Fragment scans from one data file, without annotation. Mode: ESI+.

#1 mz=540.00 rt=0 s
{522.7025, 37};
{522.0943, 569};
{504.1149, 32};
{478.1544, 40};
{427.1343, 999};
{421.1666, 594};
{393.1599, 60};
{330.1295, 531};
{312.1104, 126};
{308.1465, 51};
{211.0148, 226};
{183.0222, 76}

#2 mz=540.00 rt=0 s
{522.7363, 35};
{522.0800, 568};
{504.1219, 38};
{478.1458, 41};
{427.7479, 37};
{427.1006, 999};
{421.1581, 607};
{393.1715, 61};
{330.1137, 534};
{312.1105, 128};
{308.1299, 47};
{211.0030, 244};
{183.0100, 80}

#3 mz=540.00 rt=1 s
{522.7237, 38};
{522.0962, 584};
{504.1190, 29};
{478.1736, 43};
{427.1387, 999};
{421.1754, 630};
{393.1799, 55};
{330.1176, 542};
{312.1349, 127};
{308.1273, 50};
{211.0186, 223};
{183.0306, 76}

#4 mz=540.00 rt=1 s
{522.1265, 641};
{504.1227, 35};
{478.1831, 42};
{427.1419, 999};
{421.1624, 587};
{409.1208, 21};
{393.1953, 59};
{330.1378, 520};
{312.1210, 121};
{308.1371, 36};
{211.0306, 226};
{183.0398, 76}

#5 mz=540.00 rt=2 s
{522.1108, 631};
{504.1219, 28};
{478.1546, 36};
{427.1170, 999};
{421.1534, 588};
{393.1817, 60};
{330.1146, 534};
{312.0892, 122};
{308.0698, 40};
{210.9917, 217};
{183.0186, 81}

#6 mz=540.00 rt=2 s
{522.0840, 570};
{504.0930, 28};
{478.1159, 40};
{427.1090, 999};
{421.1367, 608};
{393.1505, 62};
{330.1069, 527};
{312.0879, 122};
{308.1027, 45};
{211.0054, 244};
{183.0179, 75}

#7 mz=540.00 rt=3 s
{522.7318, 41};
{522.1066, 625};
{504.1456, 34};
{478.1867, 45};
{427.1353, 999};
{421.1652, 622};
{393.1713, 60};
{330.1353, 538};
{312.1420, 124};
{308.1329, 48};
{211.0273, 226};
{183.0370, 74}

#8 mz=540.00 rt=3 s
{522.1228, 661};
{504.1455, 35};
{478.1694, 44};
{427.1340, 999};
{421.1680, 623};
{393.1852, 66};
{330.1397, 558};
{312.1257, 129};
{308.1323, 47};
{211.0116, 234};
{183.0433, 84}

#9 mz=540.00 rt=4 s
{522.1052, 632};
{504.1239, 31};
{478.1593, 42};
{427.1208, 999};
{421.1274, 577};
{393.1653, 51};
{330.1230, 541};
{312.1095, 131};
{308.1234, 51};
{211.0249, 246};
{183.0286, 79}

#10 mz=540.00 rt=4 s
{522.1065, 613};
{504.1193, 30};
{478.1378, 41};
{427.1176, 999};
{421.1544, 611};
{393.1608, 69};
{330.1187, 541};
{312.1028, 126};
{308.1049, 51};
{211.0048, 245};
{183.0084, 78}

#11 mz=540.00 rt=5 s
{522.1379, 631};
{504.1505, 28};
{478.1853, 36};
{427.1430, 999};
{421.1734, 603};
{393.2015, 57};
{330.1472, 541};
{312.1449, 127};
{308.1206, 48};
{211.0291, 225};
{183.0441, 78}

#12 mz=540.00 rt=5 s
{522.1255, 627};
{504.1186, 35};
{478.1883, 35};
{427.1412, 999};
{421.1703, 606};
{393.1988, 52};
{330.1320, 529};
{312.1343, 111};
{308.1318, 41};
{211.0320, 238};
{183.0215, 79}

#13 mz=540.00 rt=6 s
{522.1202, 608};
{504.1138, 31};
{478.1525, 37};
{427.1383, 999};
{421.1672, 583};
{393.1757, 60};
{330.1423, 529};
{312.1221, 118};
{308.1213, 43};
{211.0161, 229};
{183.0297, 75}

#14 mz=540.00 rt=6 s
{522.1371, 621};
{504.1217, 31};
{478.1765, 41};
{427.7336, 42};
{427.1305, 999};
{421.1764, 624};
{393.1835, 59};
{330.1459, 537};
{312.1418, 121};
{308.1323, 41};
{211.0363, 220};
{183.0344, 75}

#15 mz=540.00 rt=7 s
{522.0945, 596};
{504.0857, 29};
{478.1479, 44};
{427.1074, 999};
{421.1200, 590};
{393.1676, 63};
{330.1165, 533};
{312.1010, 114};
{308.1047, 45};
{211.0048, 230};
{183.0157, 72}

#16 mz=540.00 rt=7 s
{522.7112, 32};
{522.0888, 581};
{504.1043, 34};
{478.1814, 39};
{427.1212, 999};
{421.1563, 605};
{393.1860, 55};
{330.1287, 547};
{312.1150, 125};
{308.1190, 45};
{211.0148, 220};
{183.0352, 79}

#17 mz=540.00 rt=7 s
{522.1141, 631};
{504.0963, 28};
{478.1504, 44};
{427.7426, 33};
{427.1079, 999};
{421.1610, 617};
{393.1678, 52};
{330.1217, 526};
{312.1257, 125};
{308.0851, 47};
{211.0165, 212};
{183.0222, 86}

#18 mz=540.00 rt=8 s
{522.1100, 648};
{504.1105, 31};
{478.1575, 41};
{427.1241, 999};
{421.1517, 620};
{393.1729, 59};
{330.1234, 562};
{312.1157, 129};
{308.1279, 45};
{211.0155, 222};
{183.0448, 78}

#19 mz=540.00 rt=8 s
{522.1229, 600};
{504.1263, 31};
{478.1697, 39};
{427.1302, 999};
{421.1520, 605};
{393.1977, 61};
{330.1252, 513};
{312.1158, 114};
{308.0981, 46};
{211.0275, 220};
{183.0184, 75}

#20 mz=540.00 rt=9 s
{522.0985, 618};
{504.1060, 32};
{478.1712, 41};
{427.1150, 999};
{421.1369, 623};
{393.1646, 60};
{330.1068, 587};
{312.1004, 128};
{308.1051, 49};
{211.0023, 233};
{183.0257, 85}

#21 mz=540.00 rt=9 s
{522.7091, 22};
{522.1058, 597};
{504.1188, 29};
{478.1488, 39};
{427.1345, 999};
{421.7616, 21};
{421.1463, 576};
{393.1853, 56};
{330.1311, 541};
{312.1135, 121};
{308.1216, 47};
{211.0204, 222};
{183.0167, 78}

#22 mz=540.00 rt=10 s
{522.0911, 593};
{504.1238, 31};
{478.1147, 41};
{427.1089, 999};
{421.1325, 592};
{393.1553, 68};
{330.1086, 543};
{312.1064, 132};
{308.0939, 46};
{210.9983, 237};
{183.0262, 83}

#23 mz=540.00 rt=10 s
{522.7424, 33};
{522.1299, 564};
{504.1456, 31};
{478.1817, 39};
{427.1494, 999};
{421.1921, 594};
{409.1545, 21};
{393.1971, 65};
{330.1472, 500};
{312.1172, 121};
{308.1494, 44};
{211.0415, 225};
{183.0493, 77}

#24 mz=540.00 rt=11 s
{522.7288, 37};
{522.0781, 599};
{504.1174, 31};
{478.1367, 44};
{427.1272, 999};
{421.1547, 601};
{393.1575, 60};
{330.1179, 526};
{312.1091, 130};
{308.1177, 44};
{211.0119, 237};
{183.0078, 78}

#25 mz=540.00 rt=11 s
{522.1141, 624};
{504.1199, 32};
{478.1805, 37};
{427.1334, 999};
{421.1659, 630};
{393.1878, 58};
{330.1143, 529};
{312.1295, 133};
{308.1295, 48};
{211.0215, 237};
{183.0185, 72}

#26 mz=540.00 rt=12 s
{522.1265, 628};
{504.1192, 29};
{478.1721, 40};
{427.1428, 999};
{421.1597, 625};
{409.1286, 23};
{393.1921, 55};
{330.1405, 542};
{312.1177, 126};
{308.1272, 49};
{211.0132, 229};
{183.0301, 82}

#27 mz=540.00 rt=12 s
{522.7251, 35};
{522.0753, 589};
{504.1072, 32};
{478.1505, 36};
{427.7181, 26};
{427.1009, 999};
{421.1474, 627};
{393.1783, 57};
{330.1214, 551};
{312.0950, 136};
{308.1188, 51};
{211.0059, 247};
{183.0185, 82}

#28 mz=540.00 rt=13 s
{522.1133, 601};
{504.1009, 29};
{478.1644, 42};
{427.7397, 33};
{427.1059, 999};
{421.1545, 606};
{393.1713, 62};
{330.1256, 547};
{312.1098, 128};
{308.0991, 49};
{210.9931, 225};
{183.0124, 80}

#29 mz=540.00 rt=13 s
{522.1541, 661};
{504.1513, 30};
{478.1985, 39};
{427.7515, 41};
{427.1433, 999};
{421.2012, 643};
{393.2144, 61};
{330.1734, 559};
{312.1515, 131};
{308.1481, 52};
{211.0303, 241};
{183.0411, 76}

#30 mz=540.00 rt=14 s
{522.1243, 648};
{504.1118, 35};
{478.2002, 35};
{427.1499, 999};
{421.7568, 26};
{421.1537, 614};
{393.1927, 57};
{330.1201, 548};
{312.1252, 128};
{308.1146, 51};
{211.0211, 237};
{183.0363, 82}

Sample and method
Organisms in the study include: Serratia, Stenotrophomonas, Pantoea, Xenorhabdus
MS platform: LTQ Velos
Study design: Bacteria isolated from the guts of cycad-feeding insects were screened for siderophores, including desferrioxamines, by GNPS molecular networking. Cultures were grown with and without ferric iron and HPLC-pooled peaks were analysed. The study compares siderophore chemistry across the genera Serratia, Pantoea and Stenotrophomonas.
Preparation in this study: Bacterial isolates grown in culture with and without ferric iron, extracted, fractionated by HPLC, pooled peaks analysed by LC-MS/MS on LTQ Velos.
Sample: material: bacterial culture extract
Title: Desferrioxamine from 9 bacteria in insects that feed from cycads
Keywords: Desferrioxamines, Cycad, insect
